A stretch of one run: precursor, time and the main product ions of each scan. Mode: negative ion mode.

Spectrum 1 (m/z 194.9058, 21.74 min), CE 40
M/Z	Abundance
79.0187	3
107.0139	4
116.1051	3
116.9283	6
117.9287	8
122.0517	3
125.0240	7
135.0085	27
153.0193	8
160.8919	7
162.9279	3
177.8954	91
178.9015	13
181.0017	100

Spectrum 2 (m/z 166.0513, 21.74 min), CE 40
M/Z	Abundance
68.9958	1
79.9573	56
80.9652	4
136.0529	3
150.0095	2
166.0541	100

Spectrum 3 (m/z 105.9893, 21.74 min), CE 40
M/Z	Abundance
59.9962	74
74.9370	29
78.9589	100
84.6490	37

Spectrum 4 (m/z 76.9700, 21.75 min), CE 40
M/Z	Abundance
59.9672	3
59.9851	2
76.9700	100

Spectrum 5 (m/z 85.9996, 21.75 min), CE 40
M/Z	Abundance
62.4583	6
67.8835	6
85.9996	100

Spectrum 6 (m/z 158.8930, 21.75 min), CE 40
M/Z	Abundance
69.0494	3
83.0503	4
97.0656	5
113.0977	3
115.0762	7
141.8906	5
158.8931	100

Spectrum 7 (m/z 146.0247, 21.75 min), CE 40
M/Z	Abundance
51.9801	17
54.8362	18
61.5205	21
61.7620	19
62.8826	18
66.0219	17
98.4860	17
118.7970	18
146.0251	100

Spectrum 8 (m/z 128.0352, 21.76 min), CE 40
M/Z	Abundance
65.3001	56
71.5568	51
78.6850	48
81.6165	52
122.3472	51
128.0352	100

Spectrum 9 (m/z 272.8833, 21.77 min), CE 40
M/Z	Abundance
61.9882	12
62.0464	1
99.9260	2
116.9285	100
236.8626	4
254.8732	4
272.8832	31

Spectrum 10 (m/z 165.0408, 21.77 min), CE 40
M/Z	Abundance
74.9469	1
74.9907	9
91.0218	5
93.0015	2
93.0342	2
121.0294	18
136.0531	2
137.0248	2
147.8931	3
149.0095	100
150.0322	2
165.0408	17

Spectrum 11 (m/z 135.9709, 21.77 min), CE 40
M/Z	Abundance
72.9940	13
109.9422	77
135.9711	100

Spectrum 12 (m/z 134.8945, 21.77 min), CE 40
M/Z	Abundance
90.9231	6
93.0348	9
107.0509	6
134.8947	100

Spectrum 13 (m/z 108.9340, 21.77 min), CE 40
M/Z	Abundance
61.4961	30
68.8269	36
68.8675	33
90.2816	35
90.9234	100

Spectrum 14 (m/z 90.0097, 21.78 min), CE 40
M/Z	Abundance
62.9044	1
79.1924	1
80.4038	1
90.0097	100

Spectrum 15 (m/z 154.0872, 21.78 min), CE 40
M/Z	Abundance
61.9881	24
66.0093	4
85.0044	49
88.0006	6
127.0262	85
154.0872	100

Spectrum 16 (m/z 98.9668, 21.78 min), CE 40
M/Z	Abundance
51.3674	93
54.4173	88
66.2970	100
74.7638	96
75.2040	93
78.6899	97

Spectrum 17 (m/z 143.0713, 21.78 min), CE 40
M/Z	Abundance
85.3192	100
102.7211	75
123.8107	75
128.3620	91
130.0739	77
132.0795	87

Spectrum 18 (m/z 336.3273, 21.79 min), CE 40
M/Z	Abundance
85.9494	8
209.2124	8
254.9052	10
274.8802	16
318.8866	14
336.3268	100

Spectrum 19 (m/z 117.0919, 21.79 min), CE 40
M/Z	Abundance
99.9258	100

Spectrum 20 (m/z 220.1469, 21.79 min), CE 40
M/Z	Abundance
55.0364	1
55.0389	1
55.0444	1
148.0529	7
205.1234	27
205.1455	1
220.1476	100

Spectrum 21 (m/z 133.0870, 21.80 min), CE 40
M/Z	Abundance
57.4346	95
60.2844	86
67.6056	100
72.0596	85
82.8497	79
84.6606	95

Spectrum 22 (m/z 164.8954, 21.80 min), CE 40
M/Z	Abundance
68.9443	1
74.9908	7
91.0219	4
93.0014	2
93.0343	2
121.0294	19
136.0529	2
147.8929	4
149.0095	100
150.0323	2
164.8956	62

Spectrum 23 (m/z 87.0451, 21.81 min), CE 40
M/Z	Abundance
51.0406	3
60.5847	3
87.0451	100

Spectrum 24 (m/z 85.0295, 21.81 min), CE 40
M/Z	Abundance
84.9513	13
84.9904	20
85.0296	100

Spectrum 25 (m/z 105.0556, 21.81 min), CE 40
M/Z	Abundance
59.0137	100
59.5975	78
85.6553	82
103.3375	73

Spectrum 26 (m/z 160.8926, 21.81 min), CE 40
M/Z	Abundance
60.9929	9
64.0393	2
68.0188	1
71.0140	2
72.9696	3
81.9733	1
116.9283	7
143.8901	6
160.8927	100

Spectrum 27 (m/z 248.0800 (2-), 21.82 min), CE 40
M/Z	Abundance
56.5983	5
57.4370	5
61.9881	34
63.7824	5
75.6307	5
79.9575	8
82.3549	5
107.4351	5
184.0017	96
184.5045	14
204.3039	6
248.0801	100
253.1505	6
467.2345	5

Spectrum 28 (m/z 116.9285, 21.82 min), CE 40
M/Z	Abundance
54.5841	4
56.9314	4
60.7243	4
67.5857	5
96.5623	4
99.7469	4
100.9259	100
102.6505	4

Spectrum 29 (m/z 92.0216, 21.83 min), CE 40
M/Z	Abundance
59.9672	6
60.9667	6
61.0077	5
74.9906	24
75.9902	100
75.9943	17
92.0214	10

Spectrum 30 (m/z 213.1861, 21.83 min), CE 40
M/Z	Abundance
197.9919	100
213.1862	92

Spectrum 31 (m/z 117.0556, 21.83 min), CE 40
M/Z	Abundance
99.9258	100

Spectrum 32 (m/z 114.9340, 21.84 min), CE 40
M/Z	Abundance
62.4599	7
80.3282	6
83.1574	6
88.4360	6
97.9315	33
114.9339	100

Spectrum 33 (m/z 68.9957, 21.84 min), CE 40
M/Z	Abundance
56.9678	6
68.9957	100

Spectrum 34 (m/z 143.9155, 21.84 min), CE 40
M/Z	Abundance
72.4765	34
76.7755	35
78.4377	49
99.9261	100
101.3906	46
118.1866	38
126.9670	35

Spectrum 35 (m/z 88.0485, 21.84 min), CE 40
M/Z	Abundance
60.4992	28
66.7449	34
88.0486	100

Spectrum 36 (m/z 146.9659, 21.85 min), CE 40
M/Z	Abundance
61.9882	100
73.0250	11
111.0910	11
126.8669	12

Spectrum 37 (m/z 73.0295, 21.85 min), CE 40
M/Z	Abundance
73.0295	100

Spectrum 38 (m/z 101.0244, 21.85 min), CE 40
M/Z	Abundance
56.9954	100
58.6963	86

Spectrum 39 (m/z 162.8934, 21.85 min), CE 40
M/Z	Abundance
56.9955	5
61.9881	3
73.0113	1
89.0426	3
101.0239	1
116.9208	22
118.9926	1
122.9676	4
133.0659	7
135.0450	2
145.8904	8
147.0300	1
147.0818	3
162.8935	100

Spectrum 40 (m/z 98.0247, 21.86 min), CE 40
M/Z	Abundance
56.4546	8
79.6661	9
79.9003	8
82.2015	8
98.0248	100

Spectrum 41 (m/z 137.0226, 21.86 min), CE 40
M/Z	Abundance
54.0547	28
65.0013	36
92.9177	26
93.0344	25
117.0170	26
137.0230	100

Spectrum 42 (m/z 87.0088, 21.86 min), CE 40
M/Z	Abundance
51.8420	100
52.3091	91

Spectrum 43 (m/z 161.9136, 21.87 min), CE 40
M/Z	Abundance
61.9882	2
99.9257	1
115.9207	100
144.8915	2
161.9138	18

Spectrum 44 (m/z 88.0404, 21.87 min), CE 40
M/Z	Abundance
71.9862	37
79.7447	37
88.0404	100

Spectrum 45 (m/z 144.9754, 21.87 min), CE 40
M/Z	Abundance
53.5199	87
112.3369	100
136.1340	84

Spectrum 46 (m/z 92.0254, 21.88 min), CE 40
M/Z	Abundance
74.9909	18
75.9902	100
75.9944	18

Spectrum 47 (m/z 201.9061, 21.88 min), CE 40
M/Z	Abundance
53.9391	1
61.9883	2
99.9254	4
116.9285	100

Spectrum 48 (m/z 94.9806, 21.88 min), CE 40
M/Z	Abundance
55.6443	3
61.5218	3
62.2961	3
77.9696	100

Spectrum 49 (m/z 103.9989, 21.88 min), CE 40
M/Z	Abundance
56.0627	86
70.3450	100
100.2620	95

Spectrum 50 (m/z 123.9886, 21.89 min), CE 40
M/Z	Abundance
62.9639	74
64.0035	84
81.8873	100

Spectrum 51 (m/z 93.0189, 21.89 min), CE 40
M/Z	Abundance
65.0396	100
73.0116	29
74.9907	66
76.9877	52

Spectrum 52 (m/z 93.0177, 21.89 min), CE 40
M/Z	Abundance
65.0396	100
73.0114	32
74.9908	73
76.9876	62

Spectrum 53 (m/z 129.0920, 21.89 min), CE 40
M/Z	Abundance
82.0826	13
88.0753	10
92.6195	9
129.0923	100

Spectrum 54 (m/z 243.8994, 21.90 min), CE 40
M/Z	Abundance
61.9882	100
93.0345	3
119.9237	3
138.0198	3
147.1064	2
156.0548	2
197.9064	25
213.8410	2
217.2200	2
224.9879	2
243.8989	35

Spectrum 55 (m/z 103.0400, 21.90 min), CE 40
M/Z	Abundance
50.8453	84
56.5522	83
69.6357	100
75.6194	86
86.3926	92

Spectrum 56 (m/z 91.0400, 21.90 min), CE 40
M/Z	Abundance
59.9672	7
74.9907	100
75.9622	1

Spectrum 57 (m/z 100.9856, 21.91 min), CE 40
M/Z	Abundance
56.9955	100
63.0117	84
63.0704	92

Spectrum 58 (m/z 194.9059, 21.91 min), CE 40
M/Z	Abundance
107.0136	8
116.9286	6
117.9284	6
125.0244	6
135.0088	33
141.0167	3
153.0195	12
160.8920	4
171.8961	3
177.8952	100
178.9025	15
181.0017	92

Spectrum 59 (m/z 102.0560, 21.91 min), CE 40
M/Z	Abundance
61.9884	85
85.0720	54
85.8789	54
102.0567	100

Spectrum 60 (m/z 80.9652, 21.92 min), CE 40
M/Z	Abundance
78.9591	13
80.9651	100

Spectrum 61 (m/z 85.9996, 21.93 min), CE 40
M/Z	Abundance
68.6361	7
82.1345	7
85.9996	100

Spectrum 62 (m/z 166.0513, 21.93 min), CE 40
M/Z	Abundance
68.9958	2
79.9573	61
80.9651	4
136.0531	2
150.0092	2
166.0542	100

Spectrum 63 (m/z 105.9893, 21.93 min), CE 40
M/Z	Abundance
59.9726	27
59.9961	95
68.6373	37
78.9589	100
79.1199	31
96.5637	30

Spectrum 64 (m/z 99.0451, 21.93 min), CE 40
M/Z	Abundance
53.9808	67
57.0345	86
99.0450	100

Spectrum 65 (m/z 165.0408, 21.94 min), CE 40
M/Z	Abundance
74.9016	1
74.9907	8
91.0218	3
93.0011	4
93.0341	2
121.0296	16
136.0523	2
147.8928	3
149.0095	100
150.0324	4
165.0410	21

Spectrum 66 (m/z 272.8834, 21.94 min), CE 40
M/Z	Abundance
58.0007	1
61.9882	14
99.9258	2
116.9285	100
228.8680	2
236.8624	3
254.8714	2
269.0287	1
272.8835	34

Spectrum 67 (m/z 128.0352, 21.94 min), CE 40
M/Z	Abundance
50.2569	37
56.3740	36
57.3439	32
66.3765	31
70.2308	35
128.0353	100

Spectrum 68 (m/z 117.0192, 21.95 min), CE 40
M/Z	Abundance
55.9903	2
99.9258	100

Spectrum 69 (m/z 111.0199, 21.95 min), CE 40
M/Z	Abundance
65.9983	63
111.0197	100

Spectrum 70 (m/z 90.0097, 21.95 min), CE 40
M/Z	Abundance
55.0000	1
59.5686	1
87.1213	1
90.0097	100

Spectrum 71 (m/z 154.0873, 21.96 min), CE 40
M/Z	Abundance
54.9400	5
61.9883	25
66.0096	6
66.0349	6
85.0043	50
100.0126	5
107.9260	6
126.9780	5
127.0259	78
154.0871	100

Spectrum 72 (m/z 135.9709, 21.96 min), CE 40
M/Z	Abundance
109.9422	85
135.9710	100

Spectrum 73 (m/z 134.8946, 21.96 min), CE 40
M/Z	Abundance
69.0201	8
90.9237	10
93.0339	10
107.0499	16
134.8945	100

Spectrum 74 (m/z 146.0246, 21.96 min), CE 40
M/Z	Abundance
72.5815	19
80.6976	19
103.8744	19
104.3072	19
122.9174	20
146.0245	100

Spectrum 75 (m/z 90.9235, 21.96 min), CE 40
M/Z	Abundance
59.9671	6
74.9907	100
75.9621	1
90.9237	3

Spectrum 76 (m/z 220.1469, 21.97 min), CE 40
M/Z	Abundance
55.0364	1
55.0388	1
55.0442	1
75.8742	1
148.0529	7
205.1233	26
205.1455	1
220.1470	100

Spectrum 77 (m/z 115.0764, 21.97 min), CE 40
M/Z	Abundance
52.6915	7
58.3827	8
76.3993	9
99.9258	100
109.9050	8

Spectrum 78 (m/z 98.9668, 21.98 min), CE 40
M/Z	Abundance
57.0344	84
86.5561	100

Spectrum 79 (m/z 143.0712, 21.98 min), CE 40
M/Z	Abundance
58.4992	85
64.5123	91
67.2455	80
67.7024	77
88.0931	92
100.1500	100
106.4800	87

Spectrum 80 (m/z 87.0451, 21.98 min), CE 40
M/Z	Abundance
54.2719	4
55.7066	3
61.5126	3
67.7487	4
77.0028	3
87.0451	100

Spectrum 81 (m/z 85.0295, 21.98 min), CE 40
M/Z	Abundance
52.6430	10
55.4062	13
85.0295	100

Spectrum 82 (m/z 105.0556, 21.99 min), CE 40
M/Z	Abundance
59.0135	100
61.7667	64
63.2305	76
74.7544	69

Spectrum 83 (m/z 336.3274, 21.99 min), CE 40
M/Z	Abundance
274.8814	21
304.2473	11
318.8873	19
336.3270	100

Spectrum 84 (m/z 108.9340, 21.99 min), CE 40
M/Z	Abundance
55.9533	24
69.5308	26
90.9233	100
93.5341	28
99.5281	32

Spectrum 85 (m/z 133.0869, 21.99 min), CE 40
M/Z	Abundance
50.6958	96
58.3602	97
90.0712	100
100.9448	91
101.7303	99

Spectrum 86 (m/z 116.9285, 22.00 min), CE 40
M/Z	Abundance
54.0974	4
69.3395	4
100.9258	100

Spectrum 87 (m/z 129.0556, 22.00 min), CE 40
M/Z	Abundance
55.9144	100
105.2553	74
111.2229	75
111.8527	76

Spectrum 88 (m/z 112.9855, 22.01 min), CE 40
M/Z	Abundance
68.9957	100
76.6062	5
80.2363	6
86.3709	4

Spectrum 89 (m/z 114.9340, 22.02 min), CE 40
M/Z	Abundance
71.0504	8
83.0073	7
97.9313	41
114.9339	100

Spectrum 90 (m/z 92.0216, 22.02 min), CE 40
M/Z	Abundance
59.9670	8
60.9667	9
74.9909	25
75.9902	100
92.0210	9

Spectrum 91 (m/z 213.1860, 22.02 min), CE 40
M/Z	Abundance
197.9918	100
213.1861	82

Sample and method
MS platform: Thermo Q Exactive HF-X Orbitrap
Run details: run type: pooled QC; method: negative ion data-dependent MS/MS; chromatography: HILIC; SeQuant ZIC- pHILIC (150 x 2.1mm,5um); material: Blood (serum)
Project: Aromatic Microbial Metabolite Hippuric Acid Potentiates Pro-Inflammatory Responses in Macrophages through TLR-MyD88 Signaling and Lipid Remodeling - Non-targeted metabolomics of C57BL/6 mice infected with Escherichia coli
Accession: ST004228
